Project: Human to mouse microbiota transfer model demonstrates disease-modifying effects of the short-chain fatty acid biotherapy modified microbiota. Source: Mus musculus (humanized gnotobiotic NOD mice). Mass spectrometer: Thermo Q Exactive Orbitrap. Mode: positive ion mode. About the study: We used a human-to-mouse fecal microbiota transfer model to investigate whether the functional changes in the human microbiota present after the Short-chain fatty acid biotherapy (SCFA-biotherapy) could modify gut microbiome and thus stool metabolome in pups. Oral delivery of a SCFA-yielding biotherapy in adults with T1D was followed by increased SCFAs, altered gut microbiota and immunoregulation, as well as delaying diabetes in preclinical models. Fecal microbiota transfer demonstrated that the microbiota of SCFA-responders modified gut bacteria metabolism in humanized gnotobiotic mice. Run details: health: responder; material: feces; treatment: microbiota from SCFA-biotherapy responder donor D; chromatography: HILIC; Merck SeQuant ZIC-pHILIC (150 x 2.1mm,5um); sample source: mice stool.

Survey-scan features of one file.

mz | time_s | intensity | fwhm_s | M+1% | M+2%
397.2346 | 303 | 2.0e6 | 7 | - | -
137.0964 | 303 | 1.7e6 | 8 | - | -
328.2221 | 303 | 1.7e6 | 10 | - | -
365.1715 | 303 | 1.6e6 | 26 | - | -
302.2085 | 303 | 1.6e6 | 9 | - | -
350.2073 | 303 | 1.6e6 | 6 | - | -
348.1927 | 303 | 1.5e6 | 13 | - | -
245.1388 | 303 | 1.5e6 | 10 | - | -
404.1818 | 303 | 1.4e6 | 13 | - | -
385.2221 | 303 | 1.4e6 | 19 | - | -
267.1595 | 303 | 1.3e6 | 19 | - | -
237.1491 | 303 | 1.3e6 | 25 | - | -
195.1386 | 303 | 1.3e6 | 106 | - | -
460.2547 | 303 | 1.2e6 | 8 | - | -
281.1750 | 303 | 1.1e6 | 6 | - | -
350.1736 | 303 | 1.1e6 | 37 | - | -
418.2014 | 303 | 1.1e6 | 9 | - | -
345.2041 | 303 | 1.1e6 | 5 | - | -
382.1988 | 303 | 1.1e6 | 26 | - | -
221.1542 | 303 | 1.0e6 | 16 | - | -
370.1991 | 303 | 1.0e6 | 7 | - | -
420.2595 | 303 | 9.5e5 | 11 | - | -
579.3065 | 303 | 9.2e5 | 8 | - | -
257.1753 | 303 | 8.9e5 | 21 | - | -
229.1440 | 304 | 3.2e6 | 23 | - | -
322.1780 | 304 | 2.1e6 | 15 | - | -
417.2028 | 304 | 1.9e6 | 7 | - | -
227.1284 | 304 | 1.9e6 | 15 | - | -
364.1882 | 304 | 1.9e6 | 23 | - | -
444.2130 | 304 | 1.8e6 | 11 | - | -
479.2510 | 304 | 1.7e6 | 13 | - | -
376.2333 | 304 | 1.5e6 | 8 | - | -
468.2541 | 304 | 1.5e6 | 16 | - | -
323.1981 | 304 | 1.4e6 | 6 | - | -
424.2076 | 304 | 1.3e6 | 29 | - | -
341.1939 | 304 | 1.2e6 | 7 | - | -
354.2041 | 304 | 1.2e6 | 13 | - | -
611.2671 | 304 | 1.2e6 | 8 | - | -
488.2643 | 304 | 1.2e6 | 4 | - | -
396.2144 | 304 | 1.1e6 | 43 | - | -
361.1982 | 304 | 1.1e6 | 8 | - | -
361.1763 | 304 | 1.1e6 | 28 | - | -
317.1716 | 304 | 1.1e6 | 59 | - | -
318.1556 | 304 | 9.4e5 | 15 | - | -
374.2403 | 305 | 2.8e6 | 23 | - | -
495.2468 | 305 | 2.7e6 | 8 | - | -
378.2031 | 305 | 1.5e6 | 6 | - | -
509.2623 | 305 | 1.5e6 | 10 | - | -
307.1910 | 305 | 1.3e6 | 38 | - | -
256.1763 | 305 | 1.2e6 | 13 | - | -
496.2426 | 305 | 1.1e6 | 9 | - | -
239.1646 | 305 | 1.0e6 | 16 | - | -
331.1883 | 305 | 9.6e5 | 13 | - | -
359.1613 | 305 | 9.2e5 | 28 | - | -
417.1706 | 305 | 9.0e5 | 24 | - | -
464.2374 | 305 | 8.9e5 | 6 | - | -
320.1623 | 305 | 1.7e6 | 21 | - | -
318.2038 | 305 | 1.0e6 | 5 | - | -
380.2648 | 306 | 1.8e6 | 13 | - | -
356.1883 | 306 | 1.4e6 | 25 | - | -
363.1552 | 307 | 2.0e6 | 35 | - | -
358.1989 | 307 | 1.5e6 | 12 | - | -
450.2246 | 307 | 1.4e6 | 19 | - | -
533.2630 | 307 | 1.4e6 | 14 | - | -
298.1774 | 307 | 1.4e6 | 15 | - | -
442.1979 | 307 | 1.3e6 | 12 | - | -
343.1874 | 307 | 1.2e6 | 26 | - | -
438.2254 | 307 | 1.1e6 | 16 | - | -
607.3106 | 307 | 9.3e5 | 6 | - | -
392.2116 | 308 | 4.2e6 | 16 | - | -
408.2134 | 308 | 2.7e6 | 27 | - | -
309.1817 | 308 | 2.3e6 | 18 | - | -
363.2382 | 308 | 1.8e6 | 14 | - | -
333.1449 | 308 | 1.8e6 | 25 | - | -
615.2831 | 308 | 1.5e6 | 14 | - | -
232.0975 | 308 | 1.5e6 | 30 | - | -
456.2133 | 308 | 1.2e6 | 13 | - | -
451.2086 | 308 | 1.2e6 | 12 | - | -
331.1294 | 308 | 1.2e6 | 10 | - | -
412.2093 | 308 | 1.1e6 | 26 | - | -
176.0381 | 308 | 9.8e5 | 6 | - | -
395.3003 | 308 | 9.8e5 | 31 | - | -
344.1834 | 308 | 8.8e5 | 25 | - | -
325.1390 | 309 | 4.0e6 | 11 | 23 | -
437.1938 | 309 | 1.5e6 | 22 | - | -
307.1294 | 309 | 1.4e6 | 27 | - | -
381.1664 | 309 | 1.4e6 | 28 | - | -
389.1710 | 309 | 1.4e6 | 25 | - | -
406.2056 | 309 | 1.3e6 | 20 | - | -
441.2024 | 309 | 1.1e6 | 5 | - | -
405.1672 | 309 | 1.0e6 | 38 | - | -
395.1812 | 310 | 3.5e6 | 15 | - | -
274.1079 | 310 | 1.7e6 | 53 | - | -
369.1669 | 310 | 1.6e6 | 21 | - | -
224.1287 | 310 | 1.5e6 | 32 | - | -
339.1928 | 310 | 1.5e6 | 35 | - | -
303.1359 | 310 | 1.4e6 | 28 | - | -
379.1516 | 310 | 1.3e6 | 22 | - | -
361.1404 | 310 | 1.2e6 | 27 | - | -
315.1563 | 310 | 1.2e6 | 8 | - | -
181.1228 | 310 | 1.1e6 | 25 | - | -
392.1347 | 310 | 9.7e5 | 8 | - | -
335.1618 | 311 | 3.6e6 | 41 | - | -
614.2862 | 311 | 3.0e6 | 17 | - | -
362.1239 | 311 | 1.5e6 | 20 | - | -
253.1439 | 311 | 1.5e6 | 21 | - | -
367.1872 | 311 | 1.3e6 | 26 | - | -
291.1465 | 311 | 1.1e6 | 16 | - | -
271.1539 | 311 | 1.0e6 | 26 | - | -
420.1671 | 311 | 9.6e5 | 15 | - | -
288.1803 | 311 | 9.5e5 | 18 | - | -
389.1936 | 311 | 9.2e5 | 24 | - | -
321.1463 | 312 | 4.1e6 | 30 | - | -
323.1604 | 312 | 3.5e6 | 26 | 21 | -
353.1707 | 312 | 3.0e6 | 31 | - | -
506.2805 | 312 | 2.7e6 | 22 | - | -
222.1131 | 312 | 2.6e6 | 18 | - | -
336.1439 | 312 | 2.4e6 | 26 | - | -
435.2244 | 312 | 2.3e6 | 15 | - | -
283.1290 | 312 | 2.3e6 | 13 | - | -
334.1289 | 312 | 2.2e6 | 19 | - | -
266.1389 | 312 | 2.2e6 | 20 | - | -
376.1406 | 312 | 2.0e6 | 19 | - | -
296.1620 | 312 | 2.0e6 | 17 | - | -
230.0850 | 312 | 2.0e6 | 8 | - | -
265.1186 | 312 | 1.9e6 | 57 | - | -
449.2215 | 312 | 1.9e6 | 9 | - | -
346.1882 | 312 | 1.8e6 | 8 | - | -
337.1404 | 312 | 1.8e6 | 21 | - | -
383.2188 | 312 | 1.8e6 | 15 | - | -
335.1252 | 312 | 1.6e6 | 21 | - | -
293.1501 | 312 | 1.6e6 | 25 | - | -
277.1768 | 312 | 1.5e6 | 26 | - | -
301.1192 | 312 | 1.4e6 | 9 | - | -
304.2126 | 312 | 1.4e6 | 22 | - | -
285.1456 | 312 | 1.4e6 | 27 | - | -
375.1562 | 312 | 1.3e6 | 33 | - | -
258.0798 | 312 | 1.3e6 | 25 | - | -
167.1071 | 312 | 1.3e6 | 30 | - | -
357.1663 | 312 | 1.2e6 | 9 | - | -
305.1498 | 312 | 1.2e6 | 38 | - | -
394.1502 | 312 | 1.2e6 | 20 | - | -
343.1303 | 312 | 1.0e6 | 46 | - | -
290.1026 | 312 | 9.7e5 | 18 | - | -
171.0657 | 312 | 9.4e5 | 47 | - | -
408.3119 | 312 | 9.4e5 | 20 | - | -
433.1983 | 312 | 8.7e5 | 21 | - | -
269.1507 | 313 | 2.7e6 | 22 | - | -
273.1242 | 313 | 2.4e6 | 19 | - | -
209.1179 | 313 | 2.2e6 | 18 | - | -
306.1337 | 313 | 1.7e6 | 38 | - | -
367.1506 | 313 | 1.6e6 | 43 | - | -
309.1582 | 313 | 1.4e6 | 15 | - | -
345.1450 | 313 | 1.4e6 | 25 | - | -
359.1817 | 313 | 1.4e6 | 41 | - | -
271.1664 | 313 | 1.4e6 | 28 | - | -
306.0975 | 313 | 1.3e6 | 26 | - | -
283.1660 | 313 | 1.3e6 | 57 | - | -
326.1234 | 313 | 1.3e6 | 70 | - | -
320.1130 | 313 | 1.2e6 | 27 | - | -
472.3515 | 313 | 1.1e6 | 43 | - | -
246.1240 | 313 | 9.4e5 | 17 | - | -
377.1710 | 314 | 4.9e6 | 21 | - | -
324.1430 | 314 | 2.5e6 | 64 | - | -
394.1980 | 314 | 2.0e6 | 32 | - | -
228.1236 | 314 | 2.0e6 | 68 | - | -
423.1781 | 314 | 1.7e6 | 24 | - | -
319.1290 | 314 | 1.5e6 | 27 | - | -
261.1455 | 314 | 1.4e6 | 31 | - | -
303.1923 | 314 | 1.4e6 | 22 | - | -
314.1725 | 314 | 1.2e6 | 13 | - | -
348.1451 | 314 | 1.1e6 | 24 | - | -
378.1555 | 314 | 1.1e6 | 26 | - | -
245.1503 | 314 | 9.8e5 | 53 | - | -
387.1557 | 314 | 9.1e5 | 10 | - | -
276.0875 | 314 | 8.9e5 | 76 | - | -
380.1340 | 315 | 2.6e6 | 26 | - | -
308.1498 | 315 | 2.1e6 | 22 | - | -
210.0767 | 315 | 1.8e6 | 59 | - | -
232.1549 | 315 | 1.6e6 | 17 | - | -
249.1255 | 315 | 1.1e6 | 11 | - | -
239.1502 | 315 | 1.1e6 | 30 | - | -
370.1494 | 315 | 1.0e6 | 9 | - | -
291.1341 | 315 | 9.8e5 | 10 | - | -
195.1139 | 315 | 9.6e5 | 54 | - | -
302.1597 | 315 | 9.5e5 | 5 | - | -
378.1189 | 315 | 9.4e5 | 26 | - | -
247.1545 | 315 | 9.3e5 | 36 | - | -
324.1077 | 315 | 8.7e5 | 66 | - | -
229.1552 | 315 | 2.4e6 | 68 | - | -
267.1342 | 315 | 2.4e6 | 60 | - | -
378.1966 | 315 | 2.1e6 | 20 | - | -
217.1565 | 315 | 1.6e6 | 26 | - | -
366.1546 | 315 | 1.5e6 | 22 | - | -
276.1813 | 315 | 1.3e6 | 19 | - | -
296.1488 | 315 | 1.3e6 | 25 | - | -
304.1185 | 315 | 1.0e6 | 53 | - | -
226.1079 | 316 | 3.7e6 | 87 | - | -
409.1641 | 316 | 2.1e6 | 17 | - | -
364.1389 | 316 | 1.9e6 | 24 | - | -
